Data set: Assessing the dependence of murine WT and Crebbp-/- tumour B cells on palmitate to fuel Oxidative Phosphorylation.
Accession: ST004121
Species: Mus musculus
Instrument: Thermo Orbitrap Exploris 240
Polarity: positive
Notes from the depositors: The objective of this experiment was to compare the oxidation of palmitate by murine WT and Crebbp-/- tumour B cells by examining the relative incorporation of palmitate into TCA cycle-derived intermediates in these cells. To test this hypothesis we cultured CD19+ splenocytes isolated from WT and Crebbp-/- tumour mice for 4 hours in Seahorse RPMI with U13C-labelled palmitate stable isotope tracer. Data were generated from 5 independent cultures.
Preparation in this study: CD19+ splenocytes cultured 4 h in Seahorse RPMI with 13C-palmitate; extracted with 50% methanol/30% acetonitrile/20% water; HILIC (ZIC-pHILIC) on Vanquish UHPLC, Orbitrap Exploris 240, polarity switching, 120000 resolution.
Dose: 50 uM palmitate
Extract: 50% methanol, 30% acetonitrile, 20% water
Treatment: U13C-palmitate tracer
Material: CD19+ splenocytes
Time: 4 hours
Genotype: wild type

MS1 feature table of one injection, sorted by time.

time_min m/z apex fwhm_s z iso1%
15.19 875.777 2.0e5 7 - -
15.19 748.332 1.9e5 9 2 56
15.19 466.856 1.6e5 6 - -
15.19 633.349 1.6e5 12 - -
15.19 603.820 1.6e5 11 - -
15.19 771.785 1.4e5 11 - -
15.19 865.287 1.3e5 12 - -
15.19 706.341 1.3e5 6 - -
15.19 77.206 1.3e5 9 - -
15.19 711.757 1.1e5 6 - -
15.19 442.875 1.0e5 10 - -
15.19 86.537 9.4e4 10 - -
15.19 896.288 9.4e4 15 2 71
15.19 538.163 7.5e4 10 - -
15.19 435.855 7.1e4 7 - -
15.19 402.016 6.2e4 17 - -
15.19 552.798 5.9e4 6 - -
15.19 95.219 5.2e4 7 - -
15.21 426.869 2.9e5 12 - -
15.21 623.829 2.9e5 9 - -
15.21 728.323 2.5e5 9 2 45
15.21 615.815 2.1e5 12 1 49
15.21 298.922 2.0e5 10 - -
15.21 634.821 2.0e5 12 - -
15.21 885.297 1.7e5 10 2 172
15.21 656.803 1.2e5 10 - -
15.21 790.324 1.2e5 11 2 95
15.21 541.820 1.0e5 14 - -
15.21 834.287 9.7e4 8 - -
15.21 82.090 9.5e4 12 - -
15.21 271.188 7.8e4 17 - -
15.21 784.735 7.6e4 17 - -
15.21 193.095 6.6e4 9 - -
15.21 582.340 6.3e4 9 - -
15.21 173.078 5.7e4 9 - -
15.22 234.924 5.0e5 14 - -
15.22 166.975 2.3e5 15 - -
15.22 739.314 1.1e5 13 - -
15.22 192.159 9.2e4 28 - -
15.22 316.921 8.3e4 16 - -
15.22 866.733 8.3e4 13 - -
15.24 128.942 5.3e4 9 - -
15.24 76.076 5.3e4 93 - -
15.25 740.785 8.9e4 17 - -
15.27 168.949 5.6e5 8 - -
15.27 128.958 2.4e5 9 - -
15.27 192.138 8.3e4 58 - -
15.27 286.928 6.6e4 6 - -
15.27 179.064 5.1e4 12 - -
15.30 144.927 2.9e5 4 - -
15.30 212.088 7.3e4 5 - -
15.31 194.085 2.5e5 7 - -
15.31 96.064 5.9e4 73 - -
15.33 72.081 5.7e4 85 - -
15.33 406.203 5.6e4 14 - -
15.33 261.121 5.3e4 15 - -
15.34 142.948 6.1e4 15 - -
15.37 95.061 9.1e5 49 - -
15.37 118.086 6.3e5 33 - -
15.37 777.799 1.1e5 6 - -
15.37 766.808 9.8e4 6 - -
15.37 735.808 8.2e4 6 - -
15.37 819.790 8.1e4 6 - -
15.37 830.781 8.0e4 4 - -
15.37 861.781 7.3e4 6 - -
15.37 892.782 7.2e4 5 - -
15.37 724.817 5.8e4 6 - -
15.37 693.817 5.0e4 6 - -
15.39 850.790 8.7e4 6 - -
15.39 808.799 8.2e4 6 - -
15.39 682.826 5.8e4 6 - -
15.39 788.790 5.3e4 4 - -
15.40 564.839 1.6e5 6 - -
15.40 670.804 1.6e5 6 - -
15.40 732.804 1.4e5 6 - -
15.40 816.786 1.2e5 7 - -
15.40 754.786 1.0e5 5 - -
15.40 568.785 9.6e4 6 - -
15.40 608.804 9.6e4 6 - -
15.40 502.813 8.7e4 6 - -
15.40 630.786 7.7e4 6 - -
15.40 692.786 7.5e4 6 - -
15.40 838.768 6.5e4 5 - -
15.40 714.769 5.6e4 7 - -
15.40 743.795 5.4e4 4 - -
15.40 785.787 4.9e4 5 - -
15.42 356.856 4.7e5 7 - -
15.42 396.849 3.0e5 7 - -
15.42 462.820 2.1e5 6 - -
15.42 418.857 2.0e5 7 - -
15.42 502.839 1.6e5 6 - -
15.42 440.838 1.6e5 6 - -
15.42 648.822 1.4e5 6 - -
15.42 480.857 1.2e5 7 - -
15.42 586.821 1.2e5 6 - -
15.42 212.088 1.2e5 12 - -
15.42 524.821 1.0e5 6 - -
15.42 396.875 9.3e4 8 - -
15.42 710.822 7.3e4 6 - -
15.42 546.804 5.8e4 6 - -
15.42 794.805 5.3e4 5 - -
15.42 835.763 4.7e4 6 - -
15.44 290.884 8.9e5 8 - -
15.44 334.874 3.3e5 7 - -
15.44 542.857 2.0e5 7 - -
15.44 312.892 1.2e5 7 - -
15.44 268.902 1.0e5 8 - -
15.44 832.761 1.0e5 5 - -
15.44 748.778 9.8e4 5 - -
15.44 292.882 7.4e4 7 - -
15.44 624.778 6.3e4 5 - -
15.44 584.759 6.1e4 4 - -
15.44 626.840 5.8e4 7 - -
15.44 770.760 5.7e4 4 - -
15.44 710.078 5.2e4 22 - -
15.44 730.743 5.0e4 6 - -
15.44 518.787 5.0e4 5 - -
15.45 184.920 9.7e5 10 - -
15.45 412.823 1.8e5 7 - -
15.45 558.831 1.6e5 7 - -
15.45 478.795 1.4e5 6 - -
15.45 456.812 1.3e5 6 - -
15.45 434.830 1.2e5 6 - -
15.45 664.796 1.2e5 6 - -
15.45 580.813 1.1e5 7 - -
15.45 518.813 1.1e5 7 - -
15.45 686.778 1.0e5 5 - -
15.45 224.912 9.8e4 7 - -
15.45 786.734 8.9e4 4 - -
15.45 186.918 8.3e4 9 - -
15.45 602.795 7.3e4 6 - -
15.45 540.795 7.2e4 6 - -
15.45 848.734 6.6e4 5 - -
15.45 726.796 5.7e4 6 - -
15.45 708.760 5.1e4 5 - -
15.47 306.858 5.7e5 7 - -
15.47 372.830 2.9e5 7 - -
15.47 350.848 2.6e5 7 - -
15.47 146.926 1.9e5 11 - -
15.47 496.831 1.1e5 6 - -
15.47 702.752 9.3e4 6 - -
15.47 680.770 9.3e4 6 - -
15.47 412.848 8.0e4 7 - -
15.47 764.752 7.1e4 5 - -
15.47 618.769 6.3e4 6 - -
15.47 802.708 6.3e4 4 - -
15.47 224.128 6.1e4 209 - -
15.47 284.876 5.8e4 12 - -
15.47 724.733 5.0e4 6 - -
15.48 266.866 1.0e6 10 1 3
15.48 388.804 2.1e5 21 - -
15.48 428.797 1.4e5 6 - -
15.48 596.787 1.2e5 7 - -
15.48 494.768 1.2e5 6 - -
15.48 780.726 9.8e4 6 - -
15.48 718.726 9.3e4 5 - -
15.48 472.786 8.5e4 7 - -
15.48 308.856 8.3e4 8 - -
15.48 510.742 7.3e4 9 - -
15.48 534.787 6.2e4 7 - -
15.50 574.805 1.4e5 8 - -
15.50 612.761 1.4e5 19 - -
15.50 328.866 1.1e5 8 - -
15.50 450.804 1.1e5 9 - -
15.50 696.744 1.1e5 6 - -
15.50 796.700 9.8e4 15 - -
15.50 634.743 7.7e4 7 - -
15.50 572.743 5.5e4 5 - -
15.50 709.935 5.0e4 16 - -
15.51 200.894 8.5e5 19 - -
15.51 322.832 4.2e5 19 - -
15.51 366.822 2.3e5 19 - -
15.51 202.892 1.3e5 18 - -
15.51 80.954 1.2e5 14 - -
15.51 712.718 1.1e5 16 1 26
15.51 428.822 1.1e5 19 - -
15.51 324.830 1.0e5 19 - -
15.51 512.805 8.3e4 21 - -
15.51 734.700 8.1e4 7 - -
15.51 526.716 6.6e4 16 - -
15.51 550.761 6.6e4 18 - -
15.51 368.820 5.0e4 21 - -
15.51 762.694 4.9e4 7 - -
15.51 674.762 4.8e4 16 - -
15.53 282.840 9.9e5 17 - -
15.53 590.779 1.5e5 16 - -
15.53 444.771 8.4e4 19 - -
15.54 338.806 2.8e5 15 - -
15.54 284.838 2.3e5 16 - -
15.54 404.778 1.5e5 17 - -
15.54 252.047 8.6e4 32 - -
15.54 750.673 8.5e4 14 - -
15.54 650.717 8.1e4 16 - -
15.54 488.760 8.1e4 16 - -
15.54 812.674 8.1e4 14 1 41
15.54 276.832 7.0e4 10 - -
15.54 260.858 6.2e4 14 - -
15.56 466.778 9.9e4 17 - -
15.56 340.804 8.0e4 14 - -
15.56 690.736 6.6e4 13 - -
15.56 630.733 6.5e4 13 - -
15.56 560.727 5.7e4 10 - -
15.56 446.794 5.5e4 15 - -
15.56 582.709 5.5e4 10 - -
15.56 234.840 4.9e4 9 - -
15.56 592.777 4.8e4 15 - -
15.56 180.872 4.8e4 10 - -
15.58 216.868 7.1e5 13 - -
15.58 96.928 4.6e5 10 - -
15.58 382.796 2.6e5 15 - -
15.58 243.981 2.4e5 16 - -
15.58 300.812 2.2e5 12 - -
15.58 314.788 2.0e5 9 - -
15.58 232.842 1.9e5 9 - -
15.58 218.866 1.6e5 11 - -
15.58 444.796 1.5e5 14 - -
15.58 628.735 1.4e5 15 - -
15.58 354.780 1.3e5 12 - -
15.58 728.692 1.3e5 12 1 34
15.58 360.814 1.3e5 11 - -
15.58 344.840 1.1e5 16 - -
15.58 420.752 8.9e4 13 - -
15.58 316.786 7.9e4 8 - -
15.58 460.745 6.7e4 15 - -
15.58 666.691 6.7e4 12 - -
15.58 504.735 6.4e4 13 - -
15.58 288.007 5.5e4 16 - -
15.58 400.768 5.4e4 9 - -
15.58 194.877 5.4e4 30 - -
15.58 370.754 5.2e4 7 - -
15.58 138.919 4.8e4 9 - -
15.58 422.750 4.8e4 7 - -
15.58 391.163 4.8e4 16 - -
15.59 298.814 7.1e5 12 - -
15.59 421.174 3.7e5 36 - -
15.59 606.753 1.6e5 12 - -
15.59 644.709 1.5e5 10 1 18
15.59 398.770 1.4e5 11 - -
15.59 744.666 1.3e5 7 1 22
15.59 198.923 1.3e5 16 - -
15.59 460.770 1.2e5 10 - -
15.59 622.727 9.9e4 8 - -
15.59 482.752 8.5e4 11 - -
15.59 332.162 7.9e4 21 - -
15.59 660.683 7.6e4 7 - -
15.59 828.648 7.4e4 9 1 37
15.59 384.794 7.3e4 15 - -
15.59 566.735 7.1e4 13 - -
15.59 376.788 6.5e4 9 - -
15.59 608.751 6.5e4 9 - -
15.59 766.647 6.2e4 11 - -
15.59 356.778 5.7e4 9 - -
15.59 705.678 5.5e4 6 - -
15.59 706.710 5.3e4 10 - -
15.59 522.771 5.2e4 8 - -
15.59 737.677 4.8e4 7 - -
15.61 544.753 1.0e5 13 - -
15.61 232.040 8.8e4 35 - -
15.61 682.665 6.2e4 7 - -
15.61 462.768 4.7e4 12 - -
15.61 624.725 4.7e4 9 - -
15.62 528.779 9.8e4 16 - -
15.62 266.152 5.1e4 19 - -
15.64 277.095 1.1e5 20 - -
15.65 212.088 1.5e5 19 - -
15.69 212.098 4.5e5 12 1 13
15.69 422.177 7.3e4 35 - -
15.69 316.815 5.0e4 17 - -
15.70 238.891 4.9e4 21 - -
15.72 194.085 5.3e5 24 - -
15.75 144.927 9.1e5 14 - -
15.75 434.830 6.6e4 16 - -
15.77 372.830 1.8e5 12 - -
15.77 215.094 8.6e4 32 - -
15.78 250.892 7.7e5 13 - -
15.78 234.918 7.0e5 4 - -
15.78 290.884 5.2e5 11 - -
15.78 274.910 4.5e5 4 - -
15.78 356.856 2.3e5 6 - -
15.78 340.882 2.3e5 4 - -
15.78 334.874 2.1e5 11 - -
15.78 396.849 1.4e5 4 - -
15.78 318.900 1.3e5 4 - -
15.78 412.823 9.6e4 12 - -
15.78 418.856 9.5e4 5 - -
15.78 542.857 9.0e4 6 - -
15.78 478.794 8.9e4 13 - -
15.78 462.821 8.5e4 4 - -
15.78 502.839 7.9e4 4 - -
15.78 198.120 7.7e4 41 - -
15.78 558.831 7.6e4 15 - -
15.78 564.839 6.4e4 4 - -
15.78 312.892 6.3e4 10 - -
15.78 480.857 6.3e4 4 - -
15.78 252.890 6.0e4 15 - -
15.78 268.902 6.0e4 12 - -
15.78 440.838 5.6e4 5 - -
15.78 664.796 5.4e4 6 - -
15.78 580.814 5.2e4 13 - -
15.78 292.882 5.2e4 9 - -
15.80 212.089 2.2e5 13 - -
15.80 196.878 6.5e4 22 - -
15.80 456.812 5.3e4 13 - -
15.81 194.085 6.5e5 6 - -
15.81 212.099 5.2e5 4 - -
15.81 300.841 1.1e5 20 - -
15.81 258.852 6.7e4 16 - -
15.83 234.870 9.6e4 27 - -
15.83 709.935 9.1e4 10 - -
15.83 324.860 7.4e4 21 - -
15.83 222.917 6.6e4 15 - -
15.83 406.806 6.1e4 15 - -
15.83 312.026 6.0e4 26 - -
15.83 218.860 5.7e4 19 - -
15.83 272.033 5.7e4 31 - -
15.83 340.834 5.4e4 19 - -
15.85 284.867 1.6e5 24 - -
15.85 180.904 1.0e5 18 - -
15.85 196.938 6.0e4 20 - -
15.86 212.089 2.3e5 18 - -
15.86 242.878 8.2e4 19 - -
15.86 202.886 7.9e4 22 - -
15.86 390.832 5.9e4 20 - -
15.88 128.954 5.6e5 56 - -
15.88 168.946 1.8e5 38 - -
15.88 226.904 5.9e4 36 - -
15.89 228.007 7.7e4 41 - -
15.89 250.048 6.5e4 9 - -
15.89 377.997 6.3e4 19 - -
15.91 178.903 1.4e5 28 - -
15.93 218.896 2.2e5 27 - -
15.94 212.089 2.4e5 21 - -
15.94 461.139 2.3e5 32 - -
15.98 95.061 8.3e5 11 - -
16.01 102.055 2.7e5 8 - -
16.01 228.196 2.2e5 147 - -
16.03 194.118 1.0e6 4 - -
16.03 95.061 7.8e5 4 - -
16.03 97.991 3.0e5 28 - -
16.03 180.904 9.6e4 9 - -
16.04 194.085 8.0e5 14 - -
16.04 296.052 1.1e5 73 - -
16.08 209.069 7.6e4 34 - -
16.09 186.912 7.8e4 38 - -
16.11 268.893 1.4e5 51 - -
16.13 97.991 3.8e5 14 - -
16.13 140.972 5.6e4 66 - -
16.13 180.964 5.3e4 45 - -
16.14 118.086 6.3e5 12 - -
16.17 194.118 1.0e6 16 - -
16.17 95.061 8.4e5 9 - -
16.17 308.886 6.3e4 43 - -
16.19 92.071 4.7e4 119 - -
16.21 142.948 9.2e4 99 - -
16.21 362.023 5.8e4 38 - -
16.24 202.922 2.8e5 103 - -
16.24 164.930 1.3e5 56 - -
16.24 709.935 5.7e4 9 - -
16.24 362.898 5.7e4 67 - -
16.29 101.079 3.8e5 40 - -
16.31 118.086 6.0e5 13 - -
16.32 194.085 9.9e5 21 - -
16.32 231.134 7.4e4 218 - -
16.34 212.089 3.2e5 34 - -
16.34 102.055 2.7e5 17 - -
16.37 339.621 1.1e5 80 - -
16.37 296.926 1.1e5 146 - -
16.37 354.036 7.9e4 85 - -
16.39 263.146 2.0e5 202 - -
16.41 198.906 6.1e4 108 - -
16.42 95.061 8.4e5 9 - -
16.42 239.139 6.0e5 73 - -
16.42 118.086 5.8e5 4 - -
16.42 709.792 6.1e4 7 - -
16.42 186.944 5.6e4 52 - -
16.42 238.898 5.5e4 69 - -
16.44 218.949 8.8e4 83 - -
16.46 329.005 5.9e4 109 - -
16.47 212.137 5.4e4 30 - -
16.49 212.082 6.9e4 7 - -
16.54 194.085 9.6e5 6 - -
16.60 162.929 2.4e5 73 - -
16.60 252.049 4.9e4 13 - -
16.62 212.089 3.6e5 37 - -
16.65 445.666 5.2e4 55 - -
16.67 118.086 5.9e5 18 - -
16.67 212.138 5.4e4 16 - -
16.69 343.666 5.5e4 5 - -
16.72 95.061 7.7e5 19 - -
16.73 102.055 2.7e5 19 - -
16.73 219.983 5.7e4 178 - -
16.75 212.089 2.9e5 16 - -
16.75 503.230 6.1e4 12 - -
16.82 102.055 2.8e5 8 - -
16.82 578.274 5.0e4 187 - -
16.83 217.950 8.1e4 127 - -
16.85 446.169 1.4e5 128 - -
16.85 252.049 5.4e4 15 - -
16.87 216.066 9.8e4 84 - -
16.87 97.040 4.9e4 226 - -
